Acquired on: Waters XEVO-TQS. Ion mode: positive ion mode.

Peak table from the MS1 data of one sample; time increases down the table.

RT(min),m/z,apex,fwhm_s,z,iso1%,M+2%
1.42,208.157,1.0e7,76,-,-,-
1.42,367.721,9.7e6,22,-,-,-
1.42,367.913,8.8e6,66,-,-,-
1.42,368.041,8.2e6,35,-,-,-
1.42,168.986,7.7e6,32,-,-,-
1.42,160.025,7.5e6,28,-,-,-
1.48,367.849,9.1e6,41,-,-,-
1.48,159.961,9.0e6,32,-,-,-
1.48,368.490,8.8e6,22,-,-,-
1.48,367.977,8.5e6,73,-,-,-
1.48,368.105,8.1e6,16,-,-,-
1.53,207.517,1.0e7,70,-,-,-
1.53,144.856,9.4e6,57,-,-,-
1.53,210.973,8.0e6,57,-,-,-
1.58,168.729,7.1e6,32,-,-,-
1.63,232.991,1.1e7,82,-,-,-
1.63,123.862,1.1e7,79,-,-,-
1.63,209.885,7.5e6,38,-,-,-
1.63,186.715,7.1e6,32,-,-,-
1.69,216.989,1.0e7,79,-,-,-
1.74,158.169,1.2e7,82,-,-,-
1.74,214.749,8.9e6,60,-,-,-
1.74,216.541,8.4e6,47,-,-,-
1.74,183.323,8.3e6,82,-,-,-
1.79,232.735,1.1e7,79,-,-,-
1.79,209.949,6.7e6,35,-,-,-
1.85,216.669,9.8e6,51,-,-,-
1.85,123.670,9.6e6,35,-,-,-
1.85,361.513,9.6e6,35,-,-,-
1.85,217.117,9.0e6,63,-,-,-
1.85,232.607,8.7e6,76,-,-,-
1.85,240.415,6.9e6,22,-,-,-
1.85,159.577,6.1e6,22,-,-,-
1.90,303.652,1.0e7,35,-,-,-
1.90,232.543,9.9e6,92,-,-,-
1.90,215.069,9.8e6,82,-,-,-
1.90,214.877,9.7e6,82,-,-,-
1.90,214.621,8.2e6,60,-,-,-
1.90,184.347,6.9e6,22,-,-,-
1.90,242.463,6.7e6,44,-,-,-
